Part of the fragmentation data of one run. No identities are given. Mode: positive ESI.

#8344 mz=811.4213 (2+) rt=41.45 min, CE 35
m/z 666.350(183) 680.363(626) 723.031(172) 736.795(999) 737.427(335) 788.523(255) 793.584(118) 1065.449(45) 1066.457(66) 1164.478(90) 1165.524(228) 1166.602(57) 1222.544(90) 1223.549(40)

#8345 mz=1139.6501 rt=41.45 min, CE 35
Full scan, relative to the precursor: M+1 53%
m/z 1010.595(40) 1081.512(999) 1121.567(377)

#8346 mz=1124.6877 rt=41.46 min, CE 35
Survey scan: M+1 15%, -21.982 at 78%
m/z 995.590(57) 1066.479(999) 1096.532(44) 1106.553(249)

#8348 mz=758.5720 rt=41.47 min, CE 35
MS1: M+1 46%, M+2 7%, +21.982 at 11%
m/z 254.133(82) 334.014(100) 467.257(273) 479.475(247) 496.155(836) 496.772(108) 502.385(999) 520.422(759) 527.464(93) 575.510(85) 645.464(138) 660.302(84) 705.595(85) 740.237(111)

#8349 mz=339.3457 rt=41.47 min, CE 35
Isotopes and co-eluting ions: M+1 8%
m/z 149.068(43) 241.300(72) 304.248(892) 321.710(163) 322.345(999)

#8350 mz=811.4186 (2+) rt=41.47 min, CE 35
m/z 666.158(105) 680.350(498) 722.980(140) 728.018(65) 736.922(999) 737.876(56) 788.551(177) 793.725(64) 1066.477(60) 1164.489(51) 1165.516(138) 1166.577(52) 1222.526(66)

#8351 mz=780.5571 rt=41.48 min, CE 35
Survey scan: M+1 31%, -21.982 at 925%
m/z 478.568(73) 500.429(116) 502.455(88) 548.286(184) 597.450(264) 617.747(240) 618.476(180) 630.516(201) 639.159(80) 676.412(212) 697.143(379) 721.334(999) 726.564(65) 762.388(102)

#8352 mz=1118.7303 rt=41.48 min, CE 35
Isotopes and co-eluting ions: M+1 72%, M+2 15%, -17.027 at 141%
m/z 365.102(129) 448.425(139) 496.384(86) 609.564(368) 664.426(153) 681.599(135) 694.341(86) 727.335(127) 827.001(101) 955.328(116) 956.390(999) 971.538(99) 1004.526(84) 1086.566(395)

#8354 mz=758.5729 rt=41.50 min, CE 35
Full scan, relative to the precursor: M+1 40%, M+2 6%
m/z 417.036(71) 436.184(116) 437.696(74) 463.351(167) 478.490(396) 496.499(315) 502.395(999) 520.777(211) 561.493(259) 575.542(84) 586.191(119) 617.709(105) 665.674(121) 740.561(250)

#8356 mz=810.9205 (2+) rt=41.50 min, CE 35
m/z 665.999(149) 679.787(450) 680.514(396) 722.654(262) 727.668(101) 736.282(999) 736.970(860) 787.789(148) 788.530(145) 793.381(88) 1065.475(88) 1164.504(277) 1165.579(123) 1221.474(120)

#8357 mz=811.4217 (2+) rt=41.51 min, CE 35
m/z 666.206(136) 680.241(519) 680.981(155) 722.758(120) 728.099(67) 736.781(999) 737.508(358) 788.609(225) 793.648(85) 1066.488(79) 1164.478(79) 1165.544(207) 1166.555(69) 1222.541(93)

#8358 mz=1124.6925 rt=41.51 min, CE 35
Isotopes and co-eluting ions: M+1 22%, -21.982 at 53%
m/z 995.625(60) 1065.723(320) 1066.653(999) 1096.661(43) 1105.857(78) 1106.607(237)

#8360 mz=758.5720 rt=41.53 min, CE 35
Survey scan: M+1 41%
m/z 255.221(300) 281.220(191) 298.158(63) 417.320(97) 463.515(74) 478.236(135) 496.344(999) 502.534(732) 561.016(618) 561.699(99) 575.680(472) 660.509(441) 713.235(242)

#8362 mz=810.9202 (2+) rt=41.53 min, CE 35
m/z 666.050(226) 680.055(931) 722.329(102) 723.114(171) 727.701(88) 736.319(922) 736.988(999) 788.062(258) 793.562(177) 1065.438(149) 1164.505(333) 1165.514(218) 1221.531(139) 1222.591(104)

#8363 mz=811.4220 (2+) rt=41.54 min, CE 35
m/z 666.219(104) 666.938(68) 680.216(506) 680.891(173) 722.717(130) 736.763(999) 737.470(336) 788.471(270) 793.572(155) 1066.379(69) 1164.599(112) 1165.489(201) 1166.468(77) 1222.564(89)

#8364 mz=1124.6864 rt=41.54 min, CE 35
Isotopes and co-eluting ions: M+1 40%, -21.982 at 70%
m/z 994.553(42) 995.594(72) 1065.614(517) 1066.592(999) 1096.592(46) 1105.668(86) 1106.631(253)

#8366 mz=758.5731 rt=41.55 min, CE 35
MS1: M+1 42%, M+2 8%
m/z 253.064(51) 349.158(189) 392.087(140) 463.439(93) 465.390(171) 478.548(433) 496.484(577) 502.441(999) 575.375(59) 585.206(409) 617.600(281) 705.246(354)

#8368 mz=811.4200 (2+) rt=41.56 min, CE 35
m/z 666.194(75) 680.216(551) 680.933(127) 722.779(122) 736.780(999) 737.456(335) 788.318(195) 789.069(65) 793.650(77) 1066.437(62) 1164.485(71) 1165.520(180) 1166.458(67) 1222.602(81)

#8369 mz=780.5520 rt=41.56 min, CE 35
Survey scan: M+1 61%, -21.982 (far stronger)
m/z 502.472(388) 571.263(261) 580.531(207) 597.393(465) 617.592(208) 618.483(739) 630.431(463) 639.467(209) 676.326(563) 697.316(550) 721.209(999) 721.840(197) 748.522(216) 762.682(382)

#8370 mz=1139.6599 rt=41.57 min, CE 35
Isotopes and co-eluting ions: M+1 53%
m/z 1010.472(45) 1081.533(999) 1121.639(393)

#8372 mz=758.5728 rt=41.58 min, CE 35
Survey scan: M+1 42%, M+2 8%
m/z 461.344(57) 478.505(105) 496.270(999) 502.354(558) 535.385(58) 543.563(508) 575.586(79) 623.576(74) 705.535(174) 731.271(76) 740.337(66)

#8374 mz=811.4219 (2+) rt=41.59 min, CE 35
m/z 666.468(108) 680.267(383) 680.993(138) 723.061(118) 728.336(54) 736.939(999) 737.943(46) 788.416(105) 789.084(53) 793.764(79) 1066.523(53) 1164.474(63) 1165.539(147) 1222.516(64)

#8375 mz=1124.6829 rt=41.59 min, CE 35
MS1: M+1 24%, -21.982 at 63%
m/z 995.531(62) 1065.575(220) 1066.585(999) 1106.611(246)

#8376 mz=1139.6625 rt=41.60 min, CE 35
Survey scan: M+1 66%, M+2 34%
m/z 1081.549(999) 1121.563(399)

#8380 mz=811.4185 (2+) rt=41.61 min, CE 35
m/z 666.515(138) 679.858(182) 680.560(513) 722.903(146) 728.134(57) 736.793(999) 737.443(297) 788.485(222) 793.708(108) 1066.498(82) 1164.504(72) 1165.536(203) 1166.492(53) 1222.483(93)

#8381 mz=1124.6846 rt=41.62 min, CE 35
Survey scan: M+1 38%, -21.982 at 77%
m/z 994.590(53) 995.700(62) 1065.612(596) 1066.604(999) 1096.684(50) 1105.644(142) 1106.625(280)

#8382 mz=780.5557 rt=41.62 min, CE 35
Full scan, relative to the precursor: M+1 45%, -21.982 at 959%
m/z 500.308(158) 502.458(152) 548.455(81) 597.370(377) 617.738(266) 618.483(656) 630.261(619) 676.482(195) 697.228(213) 702.337(152) 712.415(100) 721.288(999) 730.455(111) 762.316(264)

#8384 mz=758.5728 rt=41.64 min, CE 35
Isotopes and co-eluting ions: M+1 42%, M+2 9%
m/z 313.105(174) 419.421(135) 478.575(723) 496.434(999) 502.490(291) 520.117(130) 561.410(83) 575.367(431) 596.423(54) 617.398(518) 621.589(45) 653.281(71) 723.185(204)

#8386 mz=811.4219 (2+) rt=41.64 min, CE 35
m/z 666.211(129) 679.831(75) 680.467(521) 722.752(123) 728.011(60) 736.777(999) 737.467(350) 788.568(173) 793.614(106) 1065.447(58) 1066.424(66) 1164.558(97) 1165.517(217) 1222.503(98)

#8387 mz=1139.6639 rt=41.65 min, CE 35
m/z 1010.542(40) 1081.512(999) 1121.574(372)

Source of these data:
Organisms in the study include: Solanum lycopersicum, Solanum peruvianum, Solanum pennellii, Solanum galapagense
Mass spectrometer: LTQ-FT (Thermo Fisher Scientific)
This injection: organism: Solanum pimpinellifolium; cultivar: LA1589; tissue: fruit
Project: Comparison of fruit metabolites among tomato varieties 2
